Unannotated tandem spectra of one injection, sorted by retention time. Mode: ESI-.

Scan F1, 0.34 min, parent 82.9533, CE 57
<peaks>
#1 (66.958 : 12)
#2 (82.953 : 100)
</peaks>

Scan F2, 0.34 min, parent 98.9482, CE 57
<peaks>
#1 (67.423 : 1)
#2 (82.953 : 15)
#3 (84.421 : 1)
#4 (98.948 : 100)
</peaks>

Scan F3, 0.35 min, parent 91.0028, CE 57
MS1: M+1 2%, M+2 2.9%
<peaks>
#1 (50.347 : 88)
#2 (50.407 : 100)
#3 (54.534 : 99)
</peaks>

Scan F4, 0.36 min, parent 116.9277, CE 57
<peaks>
#1 (73.029 : 4)
#2 (99.925 : 67)
#3 (100.925 : 4)
#4 (116.928 : 100)
</peaks>

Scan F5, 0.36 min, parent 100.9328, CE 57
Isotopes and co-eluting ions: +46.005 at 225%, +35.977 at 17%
<peaks>
#1 (71.891 : 36)
#2 (84.006 : 43)
#3 (84.950 : 51)
#4 (100.933 : 100)
</peaks>

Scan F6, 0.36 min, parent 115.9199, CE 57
<peaks>
#1 (67.027 : 6)
#2 (99.925 : 72)
#3 (115.920 : 100)
</peaks>

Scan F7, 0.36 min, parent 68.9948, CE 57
<peaks>
#1 (56.051 : 4)
#2 (68.995 : 100)
</peaks>

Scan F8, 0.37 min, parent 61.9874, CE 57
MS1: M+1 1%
<peaks>
#1 (56.822 : 2)
#2 (61.987 : 100)
</peaks>

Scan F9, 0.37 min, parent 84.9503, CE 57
<peaks>
#1 (60.575 : 2)
#2 (68.955 : 14)
#3 (71.863 : 2)
#4 (84.950 : 100)
</peaks>

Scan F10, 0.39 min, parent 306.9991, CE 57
<peaks>
#1 (57.034 : 28)
#2 (117.034 : 38)
#3 (161.024 : 100)
#4 (250.064 : 84)
</peaks>

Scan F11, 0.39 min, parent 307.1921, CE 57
<peaks>
#1 (57.034 : 28)
#2 (117.034 : 35)
#3 (161.024 : 100)
#4 (250.063 : 74)
</peaks>

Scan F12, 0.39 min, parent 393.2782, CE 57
<peaks>
#1 (210.990 : 91)
#2 (225.074 : 93)
#3 (282.094 : 100)
#4 (351.403 : 98)
</peaks>

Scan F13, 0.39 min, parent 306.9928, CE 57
<peaks>
#1 (57.034 : 36)
#2 (117.034 : 32)
#3 (161.024 : 100)
#4 (250.063 : 93)
</peaks>

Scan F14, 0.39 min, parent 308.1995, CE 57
<peaks>
#1 (57.034 : 41)
#2 (58.037 : 8)
#3 (77.023 : 5)
#4 (77.028 : 5)
#5 (117.034 : 38)
#6 (118.037 : 27)
#7 (161.024 : 89)
#8 (162.027 : 77)
#9 (250.064 : 18)
#10 (251.067 : 100)
</peaks>

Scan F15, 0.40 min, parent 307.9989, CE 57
<peaks>
#1 (57.033 : 30)
#2 (75.993 : 11)
#3 (84.017 : 11)
#4 (106.035 : 11)
#5 (117.034 : 32)
#6 (118.037 : 24)
#7 (161.024 : 69)
#8 (162.027 : 70)
#9 (250.064 : 19)
#10 (251.067 : 100)
</peaks>

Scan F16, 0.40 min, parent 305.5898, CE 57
<peaks>
#1 (56.898 : 34)
#2 (79.956 : 100)
#3 (113.009 : 36)
#4 (181.007 : 40)
#5 (206.017 : 32)
#6 (296.096 : 37)
</peaks>

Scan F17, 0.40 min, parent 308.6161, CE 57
<peaks>
#1 (57.034 : 46)
#2 (58.037 : 8)
#3 (117.034 : 38)
#4 (118.037 : 25)
#5 (161.024 : 86)
#6 (162.027 : 78)
#7 (207.076 : 4)
#8 (224.079 : 5)
#9 (250.063 : 20)
#10 (251.067 : 100)
</peaks>

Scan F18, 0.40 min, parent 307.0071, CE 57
<peaks>
#1 (57.033 : 32)
#2 (117.034 : 45)
#3 (133.886 : 11)
#4 (161.024 : 100)
#5 (250.063 : 76)
</peaks>

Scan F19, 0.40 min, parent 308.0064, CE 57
<peaks>
#1 (57.033 : 38)
#2 (84.011 : 10)
#3 (117.034 : 36)
#4 (118.037 : 15)
#5 (161.024 : 92)
#6 (162.028 : 79)
#7 (190.052 : 10)
#8 (233.107 : 10)
#9 (250.063 : 14)
#10 (251.067 : 100)
</peaks>

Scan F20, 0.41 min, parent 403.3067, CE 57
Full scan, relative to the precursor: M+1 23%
<peaks>
#1 (63.756 : 89)
#2 (69.018 : 92)
#3 (88.298 : 92)
#4 (112.703 : 92)
#5 (138.354 : 100)
</peaks>

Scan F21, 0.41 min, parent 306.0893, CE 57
<peaks>
#1 (104.941 : 100)
#2 (209.830 : 93)
#3 (209.853 : 86)
#4 (253.264 : 98)
</peaks>

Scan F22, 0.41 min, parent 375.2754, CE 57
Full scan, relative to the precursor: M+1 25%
<peaks>
#1 (57.034 : 14)
#2 (117.034 : 15)
#3 (161.024 : 43)
#4 (202.816 : 9)
#5 (250.063 : 37)
#6 (307.097 : 100)
#7 (335.711 : 9)
</peaks>

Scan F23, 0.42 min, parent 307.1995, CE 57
<peaks>
#1 (57.034 : 46)
#2 (117.034 : 47)
#3 (161.024 : 100)
#4 (250.063 : 99)
</peaks>

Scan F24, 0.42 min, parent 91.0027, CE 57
<peaks>
#1 (54.064 : 76)
#2 (57.954 : 100)
#3 (64.019 : 89)
#4 (69.942 : 98)
#5 (73.888 : 79)
#6 (83.967 : 91)
#7 (84.065 : 86)
</peaks>

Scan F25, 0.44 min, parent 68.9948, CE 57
<peaks>
#1 (51.257 : 2)
#2 (68.995 : 100)
</peaks>

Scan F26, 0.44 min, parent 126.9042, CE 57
<peaks>
#1 (63.961 : 7)
#2 (79.956 : 100)
#3 (80.964 : 52)
#4 (126.904 : 48)
</peaks>

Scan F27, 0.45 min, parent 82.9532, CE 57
<peaks>
#1 (66.958 : 12)
#2 (82.953 : 100)
</peaks>

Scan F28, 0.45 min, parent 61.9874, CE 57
<peaks>
#1 (61.987 : 100)
</peaks>

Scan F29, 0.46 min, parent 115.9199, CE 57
<peaks>
#1 (98.983 : 4)
#2 (99.925 : 77)
#3 (104.946 : 5)
#4 (115.920 : 100)
</peaks>

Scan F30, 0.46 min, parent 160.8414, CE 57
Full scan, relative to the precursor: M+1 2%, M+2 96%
<peaks>
#1 (79.956 : 4)
#2 (92.020 : 2)
#3 (102.119 : 2)
#4 (112.002 : 2)
#5 (116.927 : 5)
#6 (117.034 : 3)
#7 (160.841 : 100)
</peaks>

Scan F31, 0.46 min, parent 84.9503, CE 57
<peaks>
#1 (68.955 : 12)
#2 (75.017 : 1)
#3 (84.950 : 100)
</peaks>

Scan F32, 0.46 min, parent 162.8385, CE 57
<peaks>
#1 (119.049 : 3)
#2 (162.839 : 100)
</peaks>

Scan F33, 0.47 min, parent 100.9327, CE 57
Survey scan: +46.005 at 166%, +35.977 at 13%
<peaks>
#1 (90.960 : 39)
#2 (100.933 : 100)
</peaks>

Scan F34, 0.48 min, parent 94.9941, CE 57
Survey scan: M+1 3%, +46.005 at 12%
<peaks>
#1 (62.276 : 13)
#2 (94.994 : 100)
</peaks>

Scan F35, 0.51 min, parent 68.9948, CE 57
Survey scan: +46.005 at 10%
<peaks>
#1 (56.863 : 3)
#2 (60.061 : 4)
#3 (63.678 : 4)
#4 (68.995 : 100)
</peaks>

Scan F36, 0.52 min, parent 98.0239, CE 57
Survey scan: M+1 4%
<peaks>
#1 (83.202 : 14)
#2 (83.620 : 17)
#3 (87.424 : 14)
#4 (98.024 : 100)
</peaks>

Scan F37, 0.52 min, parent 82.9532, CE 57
<peaks>
#1 (66.958 : 12)
#2 (82.953 : 100)
</peaks>

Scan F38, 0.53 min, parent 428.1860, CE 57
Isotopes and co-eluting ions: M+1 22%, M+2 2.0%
<peaks>
#1 (130.086 : 22)
#2 (174.152 : 8)
#3 (200.038 : 22)
#4 (227.139 : 28)
#5 (259.181 : 9)
#6 (311.118 : 10)
#7 (428.187 : 100)
</peaks>

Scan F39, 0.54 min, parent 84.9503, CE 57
<peaks>
#1 (68.955 : 13)
#2 (84.950 : 100)
</peaks>

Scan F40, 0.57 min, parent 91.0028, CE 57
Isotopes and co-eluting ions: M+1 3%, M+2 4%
<peaks>
#1 (59.608 : 93)
#2 (75.258 : 100)
</peaks>

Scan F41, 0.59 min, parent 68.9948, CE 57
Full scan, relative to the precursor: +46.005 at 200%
<peaks>
#1 (52.623 : 4)
#2 (56.692 : 5)
#3 (68.995 : 100)
</peaks>

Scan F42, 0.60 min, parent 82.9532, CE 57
<peaks>
#1 (66.958 : 14)
#2 (82.953 : 100)
</peaks>

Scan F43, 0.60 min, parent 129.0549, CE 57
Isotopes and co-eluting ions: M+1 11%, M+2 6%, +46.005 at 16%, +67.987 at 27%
<peaks>
#1 (85.028 : 100)
#2 (129.055 : 31)
</peaks>

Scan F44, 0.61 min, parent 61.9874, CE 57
<peaks>
#1 (59.903 : 1)
#2 (61.987 : 100)
</peaks>

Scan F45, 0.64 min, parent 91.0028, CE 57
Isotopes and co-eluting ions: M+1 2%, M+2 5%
<peaks>
#1 (55.974 : 98)
#2 (61.112 : 96)
#3 (63.591 : 100)
#4 (68.840 : 93)
</peaks>

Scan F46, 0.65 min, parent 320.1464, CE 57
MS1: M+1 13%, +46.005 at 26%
<peaks>
#1 (61.987 : 100)
#2 (71.656 : 5)
#3 (102.087 : 5)
#4 (115.728 : 6)
#5 (123.304 : 5)
#6 (257.148 : 8)
</peaks>

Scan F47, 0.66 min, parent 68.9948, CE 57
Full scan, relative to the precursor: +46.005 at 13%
<peaks>
#1 (65.998 : 5)
#2 (68.995 : 100)
</peaks>

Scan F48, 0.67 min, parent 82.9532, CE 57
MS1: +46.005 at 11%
<peaks>
#1 (55.079 : 1)
#2 (66.958 : 11)
#3 (82.953 : 100)
</peaks>

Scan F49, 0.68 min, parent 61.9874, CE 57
<peaks>
#1 (61.987 : 100)
</peaks>

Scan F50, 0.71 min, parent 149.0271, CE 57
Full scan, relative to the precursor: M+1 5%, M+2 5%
<peaks>
#1 (69.249 : 53)
#2 (120.501 : 47)
#3 (125.550 : 62)
#4 (149.027 : 100)
</peaks>

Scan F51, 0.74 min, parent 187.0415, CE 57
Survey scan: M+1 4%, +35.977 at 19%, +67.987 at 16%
<peaks>
#1 (71.013 : 6)
#2 (80.056 : 4)
#3 (114.998 : 4)
#4 (115.020 : 100)
#5 (116.996 : 7)
#6 (142.963 : 12)
#7 (187.041 : 90)
</peaks>

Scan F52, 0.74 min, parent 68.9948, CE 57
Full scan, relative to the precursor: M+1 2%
<peaks>
#1 (51.359 : 3)
#2 (62.337 : 2)
#3 (63.017 : 3)
#4 (68.995 : 100)
</peaks>

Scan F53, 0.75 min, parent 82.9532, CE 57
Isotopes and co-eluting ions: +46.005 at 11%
<peaks>
#1 (66.958 : 12)
#2 (68.888 : 1)
#3 (71.105 : 1)
#4 (82.953 : 100)
</peaks>

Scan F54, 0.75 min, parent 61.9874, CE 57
<peaks>
#1 (61.987 : 100)
</peaks>

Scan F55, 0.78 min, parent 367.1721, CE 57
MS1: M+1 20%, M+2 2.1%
<peaks>
#1 (52.541 : 11)
#2 (63.361 : 9)
#3 (72.447 : 11)
#4 (77.937 : 10)
#5 (121.894 : 11)
#6 (183.082 : 100)
#7 (341.479 : 13)
</peaks>

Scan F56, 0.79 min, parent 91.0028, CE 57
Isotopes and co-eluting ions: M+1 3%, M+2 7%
<peaks>
#1 (50.002 : 100)
#2 (53.491 : 94)
#3 (55.569 : 80)
#4 (58.411 : 87)
#5 (68.912 : 89)
#6 (88.311 : 81)
</peaks>

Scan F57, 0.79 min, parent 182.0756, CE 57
<peaks>
#1 (54.949 : 6)
#2 (108.044 : 15)
#3 (138.055 : 39)
#4 (138.085 : 100)
#5 (182.076 : 98)
</peaks>

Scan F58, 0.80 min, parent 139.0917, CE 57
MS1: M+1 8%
<peaks>
#1 (105.065 : 14)
#2 (109.040 : 17)
#3 (111.008 : 22)
#4 (139.092 : 100)
</peaks>

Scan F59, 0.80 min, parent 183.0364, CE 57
<peaks>
#1 (139.092 : 100)
</peaks>

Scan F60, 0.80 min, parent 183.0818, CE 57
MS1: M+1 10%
<peaks>
#1 (139.092 : 94)
#2 (183.082 : 100)
</peaks>

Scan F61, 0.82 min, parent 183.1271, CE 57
<peaks>
#1 (139.092 : 100)
</peaks>

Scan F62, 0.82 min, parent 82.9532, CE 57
<peaks>
#1 (50.963 : 1)
#2 (66.958 : 13)
#3 (82.953 : 100)
</peaks>

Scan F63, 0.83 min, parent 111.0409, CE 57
<peaks>
#1 (51.112 : 100)
#2 (83.681 : 89)
</peaks>

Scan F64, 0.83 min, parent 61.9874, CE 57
<peaks>
#1 (61.987 : 100)
</peaks>

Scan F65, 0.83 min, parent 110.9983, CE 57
<peaks>
#1 (51.107 : 99)
#2 (56.224 : 100)
#3 (86.477 : 83)
#4 (91.930 : 77)
</peaks>

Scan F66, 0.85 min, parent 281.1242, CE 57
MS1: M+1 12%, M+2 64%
<peaks>
#1 (51.456 : 79)
#2 (65.233 : 88)
#3 (86.722 : 84)
#4 (88.705 : 92)
#5 (89.942 : 84)
#6 (105.883 : 89)
#7 (114.902 : 100)
#8 (128.793 : 93)
</peaks>

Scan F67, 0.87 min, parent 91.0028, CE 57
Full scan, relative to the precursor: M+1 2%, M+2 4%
<peaks>
#1 (53.386 : 92)
#2 (55.519 : 100)
#3 (58.890 : 97)
#4 (61.116 : 98)
#5 (73.909 : 98)
#6 (77.555 : 91)
</peaks>

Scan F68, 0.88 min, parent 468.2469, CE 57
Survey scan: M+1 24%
<peaks>
#1 (51.889 : 82)
#2 (52.875 : 94)
#3 (65.147 : 100)
#4 (68.151 : 87)
#5 (89.786 : 88)
#6 (150.064 : 85)
#7 (197.766 : 93)
#8 (299.901 : 99)
</peaks>

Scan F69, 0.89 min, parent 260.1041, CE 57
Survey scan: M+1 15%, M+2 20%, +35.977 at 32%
<peaks>
#1 (78.968 : 12)
#2 (110.011 : 20)
#3 (111.019 : 36)
#4 (113.035 : 100)
#5 (260.105 : 94)
</peaks>

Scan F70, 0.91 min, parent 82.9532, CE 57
<peaks>
#1 (66.958 : 11)
#2 (82.953 : 100)
</peaks>

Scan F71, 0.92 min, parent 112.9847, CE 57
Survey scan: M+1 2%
<peaks>
#1 (68.995 : 100)
#2 (112.985 : 5)
</peaks>

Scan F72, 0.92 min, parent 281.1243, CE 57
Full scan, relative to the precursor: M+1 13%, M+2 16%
<peaks>
#1 (52.487 : 25)
#2 (52.662 : 29)
#3 (54.810 : 31)
#4 (61.987 : 100)
#5 (210.605 : 30)
#6 (221.895 : 32)
</peaks>

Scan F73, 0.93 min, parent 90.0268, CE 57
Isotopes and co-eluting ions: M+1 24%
<peaks>
#1 (72.016 : 5)
#2 (90.027 : 100)
</peaks>

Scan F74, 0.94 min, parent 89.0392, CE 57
<peaks>
#1 (71.013 : 100)
#2 (84.011 : 45)
#3 (87.008 : 67)
</peaks>

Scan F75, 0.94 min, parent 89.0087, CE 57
<peaks>
#1 (59.386 : 100)
#2 (78.287 : 92)
</peaks>

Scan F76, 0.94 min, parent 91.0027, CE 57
<peaks>
#1 (51.029 : 88)
#2 (55.852 : 82)
#3 (57.883 : 81)
#4 (68.966 : 78)
#5 (79.755 : 100)
</peaks>

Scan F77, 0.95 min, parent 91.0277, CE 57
<peaks>
#1 (53.228 : 6)
#2 (65.242 : 6)
#3 (91.028 : 100)
</peaks>

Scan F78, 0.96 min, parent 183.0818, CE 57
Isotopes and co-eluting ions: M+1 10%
<peaks>
#1 (63.952 : 6)
#2 (112.985 : 11)
#3 (116.995 : 11)
#4 (126.998 : 7)
#5 (139.050 : 8)
#6 (139.092 : 79)
#7 (183.082 : 100)
</peaks>

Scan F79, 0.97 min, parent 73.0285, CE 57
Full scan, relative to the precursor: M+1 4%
<peaks>
#1 (50.430 : 1)
#2 (51.632 : 1)
#3 (51.636 : 1)
#4 (73.029 : 100)
</peaks>

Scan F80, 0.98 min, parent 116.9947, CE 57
<peaks>
#1 (73.029 : 100)
#2 (99.008 : 10)
</peaks>

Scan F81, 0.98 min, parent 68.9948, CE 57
<peaks>
#1 (52.880 : 3)
#2 (56.858 : 3)
#3 (57.332 : 4)
#4 (68.995 : 100)
</peaks>

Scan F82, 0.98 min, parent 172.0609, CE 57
<peaks>
#1 (99.925 : 100)
#2 (115.920 : 39)
#3 (128.071 : 32)
#4 (130.087 : 23)
</peaks>

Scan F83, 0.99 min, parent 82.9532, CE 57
<peaks>
#1 (66.958 : 9)
#2 (82.953 : 100)
</peaks>

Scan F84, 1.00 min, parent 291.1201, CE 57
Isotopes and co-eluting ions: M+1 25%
<peaks>
#1 (79.956 : 37)
#2 (104.938 : 34)
#3 (117.019 : 100)
#4 (123.036 : 37)
#5 (247.109 : 54)
#6 (280.795 : 38)
</peaks>

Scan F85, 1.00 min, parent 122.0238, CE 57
<peaks>
#1 (52.821 : 60)
#2 (122.024 : 100)
</peaks>

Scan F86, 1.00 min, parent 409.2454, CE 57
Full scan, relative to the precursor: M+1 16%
<peaks>
#1 (169.134 : 20)
#2 (213.124 : 35)
#3 (216.240 : 19)
#4 (271.005 : 18)
#5 (373.298 : 19)
#6 (409.246 : 100)
</peaks>

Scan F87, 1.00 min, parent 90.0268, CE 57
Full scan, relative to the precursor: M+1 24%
<peaks>
#1 (55.112 : 3)
#2 (56.063 : 3)
#3 (56.076 : 3)
#4 (58.360 : 4)
#5 (80.543 : 3)
#6 (86.284 : 4)
#7 (90.027 : 100)
</peaks>

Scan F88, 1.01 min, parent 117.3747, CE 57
<peaks>
#1 (73.029 : 100)
#2 (99.008 : 10)
</peaks>

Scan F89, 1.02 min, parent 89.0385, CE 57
<peaks>
#1 (51.434 : 74)
#2 (71.013 : 100)
</peaks>

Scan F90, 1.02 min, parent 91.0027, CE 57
<peaks>
#1 (73.740 : 85)
#2 (86.475 : 100)
</peaks>

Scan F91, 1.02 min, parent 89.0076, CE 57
<peaks>
#1 (71.013 : 100)
#2 (87.008 : 74)
</peaks>

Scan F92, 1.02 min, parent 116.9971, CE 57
<peaks>
#1 (73.029 : 100)
#2 (99.008 : 10)
</peaks>

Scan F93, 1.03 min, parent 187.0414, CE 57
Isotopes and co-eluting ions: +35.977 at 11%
<peaks>
#1 (115.020 : 73)
#2 (187.041 : 100)
</peaks>

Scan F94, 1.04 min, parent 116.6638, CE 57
<peaks>
#1 (50.697 : 29)
#2 (73.028 : 100)
#3 (95.810 : 30)
#4 (112.346 : 28)
</peaks>

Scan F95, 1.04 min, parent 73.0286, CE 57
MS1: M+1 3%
<peaks>
#1 (50.273 : 1)
#2 (54.685 : 1)
#3 (64.725 : 1)
#4 (65.372 : 1)
#5 (73.029 : 100)
</peaks>

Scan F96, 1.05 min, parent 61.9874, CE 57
<peaks>
#1 (52.645 : 2)
#2 (61.987 : 100)
</peaks>

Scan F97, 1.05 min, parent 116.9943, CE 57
<peaks>
#1 (73.029 : 100)
#2 (99.008 : 11)
</peaks>

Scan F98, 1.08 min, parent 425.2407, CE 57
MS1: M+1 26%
<peaks>
#1 (60.896 : 15)
#2 (66.920 : 17)
#3 (122.978 : 17)
#4 (204.077 : 18)
#5 (213.124 : 22)
#6 (396.478 : 18)
#7 (408.022 : 16)
#8 (425.239 : 100)
</peaks>

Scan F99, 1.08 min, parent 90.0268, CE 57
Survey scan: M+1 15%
<peaks>
#1 (63.948 : 8)
#2 (77.887 : 10)
#3 (81.008 : 8)
#4 (90.027 : 100)
</peaks>

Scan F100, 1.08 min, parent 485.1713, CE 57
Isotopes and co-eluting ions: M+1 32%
<peaks>
#1 (52.378 : 89)
#2 (53.178 : 100)
#3 (59.654 : 83)
#4 (103.496 : 79)
#5 (116.905 : 92)
#6 (235.638 : 97)
</peaks>

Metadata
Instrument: Thermo Q Exactive HF hybrid Orbitrap
Dose: 20 µM
Medium: Brain Heart Infusion
Run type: medium control
Treatment: Warfarinsodium
Material: bacterial growth medium
Run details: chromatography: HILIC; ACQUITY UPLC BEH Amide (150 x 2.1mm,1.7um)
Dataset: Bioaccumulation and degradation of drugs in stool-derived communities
